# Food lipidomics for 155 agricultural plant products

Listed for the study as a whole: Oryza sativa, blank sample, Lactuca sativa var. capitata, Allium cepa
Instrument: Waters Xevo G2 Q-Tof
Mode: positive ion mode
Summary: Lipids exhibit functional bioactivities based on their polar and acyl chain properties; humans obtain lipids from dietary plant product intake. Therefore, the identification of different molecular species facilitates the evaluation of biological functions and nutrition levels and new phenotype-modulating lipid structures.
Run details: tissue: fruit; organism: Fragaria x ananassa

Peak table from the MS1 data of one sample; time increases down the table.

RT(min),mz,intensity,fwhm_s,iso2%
8.65,975.833,6.8e2,9,-
8.65,957.809,6.5e2,12,-
8.65,147.935,6.5e2,14,-
8.65,188.958,6.1e2,42,-
8.65,979.817,3.6e2,9,-
8.65,976.872,2.9e2,18,-
8.65,199.169,2.6e2,15,-
8.67,980.855,5.7e2,47,-
8.70,1002.866,6.4e2,9,-
8.70,129.106,4.6e2,19,-
8.70,923.701,3.0e2,13,-
8.70,1011.843,2.6e2,8,-
8.73,170.134,9.0e2,7,-
8.73,111.094,4.2e2,32,-
8.73,983.886,3.1e2,8,-
8.73,870.750,2.3e2,8,-
8.75,933.768,5.6e2,12,-
8.75,114.092,3.4e2,14,-
8.75,199.175,3.0e2,9,-
8.75,167.036,2.8e2,11,-
8.76,128.112,3.5e2,12,-
8.76,714.501,3.4e2,4,-
8.76,125.106,2.7e2,14,-
8.78,391.285,7.6e2,36,-
8.78,1028.884,3.1e2,16,-
8.78,137.108,3.0e2,11,-
8.79,893.824,7.7e2,10,-
8.79,997.892,4.9e2,7,-
8.79,892.746,3.7e2,13,-
8.79,427.384,3.2e2,23,-
8.82,983.841,8.2e2,9,-
8.82,1014.876,5.3e2,9,-
8.82,894.730,4.8e2,12,-
8.82,183.153,3.5e2,22,-
8.82,894.808,3.4e2,9,-
8.82,155.119,3.0e2,9,-
8.82,679.624,2.7e2,11,-
8.82,910.790,2.6e2,6,-
8.82,856.745,2.4e2,8,-
8.85,897.778,3.5e2,19,-
8.85,924.805,2.3e2,18,-
8.87,947.834,9.4e2,9,-
8.87,171.151,5.3e2,19,-
8.87,895.766,5.3e2,11,-
8.87,964.836,4.1e2,10,-
8.87,933.870,3.7e2,14,-
8.87,139.123,3.6e2,14,-
8.91,880.823,5.4e2,12,-
8.91,603.536,4.8e2,13,-
8.93,423.389,7.3e2,6,-
8.93,976.852,5.6e2,11,-
8.93,960.869,5.4e2,11,-
8.93,902.959,4.4e2,11,-
8.93,424.396,4.4e2,6,-
8.93,962.851,4.1e2,10,-
8.93,987.886,3.9e2,12,-
8.93,1033.893,3.7e2,11,-
8.93,207.150,3.0e2,11,-
8.96,993.865,1.0e3,10,-
8.96,149.928,9.3e2,7,-
8.96,947.879,5.0e2,12,-
8.96,990.859,4.8e2,12,-
9.00,976.836,6.4e2,13,-
9.00,903.647,5.4e2,11,-
9.00,125.110,4.4e2,18,-
9.00,839.773,3.2e2,11,-
9.00,1004.887,3.0e2,22,-
9.00,271.240,2.7e2,9,-
9.00,925.775,2.7e2,16,-
9.00,975.865,2.7e2,9,-
9.00,988.856,2.3e2,8,-
9.00,895.784,2.2e2,17,-
9.04,734.666,7.3e2,9,-
9.04,981.863,5.6e2,10,-
9.04,155.116,3.7e2,11,-
9.04,207.165,2.5e2,16,-
9.06,982.878,5.7e2,6,-
9.06,129.101,2.6e2,8,-
9.08,958.851,1.0e3,26,-
9.08,898.782,6.4e2,11,-
9.08,865.784,5.4e2,12,-
9.08,984.878,4.7e2,12,-
9.08,217.198,4.4e2,7,-
9.08,735.687,3.0e2,9,-
9.09,203.180,5.4e2,12,-
9.09,864.776,5.3e2,15,-
9.09,207.159,3.4e2,14,-
9.09,852.777,3.4e2,7,-
9.11,191.182,4.1e2,5,-
9.11,125.108,3.9e2,7,-
9.11,167.039,3.0e2,12,-
9.11,748.686,2.8e2,11,-
9.12,190.959,7.3e2,12,-
9.12,128.107,3.7e2,20,-
9.12,690.504,3.1e2,7,-
9.14,1002.848,7.9e2,5,-
9.14,1047.919,3.9e2,4,-
9.16,1017.894,5.8e2,7,-
9.16,894.769,4.3e2,5,-
9.16,936.799,3.3e2,7,-
9.16,1016.907,3.2e2,7,-
9.16,930.085,3.1e2,7,-
9.16,912.815,2.7e2,5,-
9.16,142.124,2.2e2,13,-
9.18,984.914,7.0e2,10,43
9.18,1003.835,4.6e2,6,-
9.18,1030.886,3.8e2,5,-
9.18,171.148,3.3e2,6,-
9.18,911.815,2.6e2,5,-
9.19,149.024,7.6e2,16,-
9.19,1059.922,7.4e2,8,-
9.19,1003.874,4.8e2,10,-
9.19,427.390,4.8e2,6,-
9.19,951.750,4.4e2,7,-
9.19,959.875,3.5e2,5,-
9.20,170.131,8.0e2,20,-
9.20,979.861,7.4e2,5,-
9.20,896.761,5.9e2,5,-
9.20,986.863,4.9e2,4,-
9.20,151.121,3.9e2,11,-
9.20,129.104,3.7e2,7,-
9.20,918.814,3.7e2,7,-
9.20,895.761,3.0e2,5,-
9.21,392.287,3.8e2,23,-
9.22,383.369,7.2e2,5,-
9.22,183.150,4.3e2,29,-
9.22,853.789,3.6e2,9,-
9.22,995.898,3.4e2,5,-
9.22,411.377,3.4e2,3,-
9.22,1021.872,2.6e2,7,-
9.23,680.623,6.9e2,4,-
9.24,1008.875,7.7e2,6,-
9.24,1395.273,5.9e2,3,-
9.24,897.770,5.1e2,3,-
9.24,852.805,4.8e2,7,-
9.24,980.864,4.6e2,3,-
9.24,992.842,3.2e2,3,-
9.25,852.792,5.9e2,4,-
9.25,692.615,4.2e2,5,-
9.25,128.110,3.6e2,8,-
9.25,747.682,2.5e2,5,-
9.25,810.750,2.4e2,4,-
9.26,748.688,5.8e2,3,-
9.26,183.153,4.7e2,3,-
9.26,139.124,3.6e2,13,-
9.26,338.345,3.4e2,3,-
9.26,427.376,3.4e2,3,-
9.26,734.674,2.2e2,10,-
9.27,976.763,5.6e2,4,-
9.27,994.901,3.8e2,7,-
9.27,1007.869,3.4e2,4,-
9.27,1009.911,3.1e2,5,-
9.27,901.810,2.6e2,7,-
9.27,894.840,2.6e2,5,-
9.27,797.505,2.5e2,6,-
9.28,892.825,7.5e2,9,-
9.28,1034.881,3.4e2,7,-
9.28,129.108,3.3e2,6,-
9.28,301.216,2.9e2,15,-
9.28,1084.945,2.3e2,7,-
9.30,921.853,8.8e2,8,-
9.30,1024.898,7.9e2,6,-
9.30,883.770,6.8e2,6,-
9.30,968.882,6.1e2,6,-
9.30,1085.960,3.3e2,4,-
9.31,983.872,9.1e2,11,-
9.31,998.913,6.4e2,7,-
9.31,188.956,5.7e2,14,-
9.31,1071.944,5.5e2,6,-
9.31,975.763,4.5e2,5,-
9.31,1024.864,3.9e2,8,-
9.31,872.758,2.2e2,8,-
9.33,982.894,8.5e2,10,-
9.33,391.275,7.3e2,11,-
9.33,976.797,3.3e2,6,-
9.33,993.878,2.4e2,8,-
9.35,720.663,1.0e3,8,35
9.35,947.810,5.8e2,4,-
9.35,735.685,5.2e2,9,-
9.35,978.873,2.5e2,6,-
9.36,427.384,5.0e2,8,-
9.36,677.620,4.2e2,11,-
9.36,894.770,3.2e2,16,-
9.38,736.688,8.9e2,8,-
9.38,697.670,3.6e2,7,-
9.38,1022.936,3.1e2,8,-
9.41,147.929,1.0e3,6,-
9.41,785.526,5.3e2,7,-
9.41,699.605,4.7e2,7,-
9.41,758.573,2.5e2,11,-
9.43,167.033,3.4e2,13,-
9.43,896.767,2.7e2,6,-
9.43,976.860,2.7e2,4,-
9.43,737.703,2.5e2,9,-
9.45,897.768,5.3e2,4,-
9.45,1034.928,5.2e2,6,-
9.45,395.366,4.9e2,12,-
9.45,905.653,4.7e2,5,-
9.45,894.752,4.1e2,10,-
9.45,188.961,4.0e2,18,-
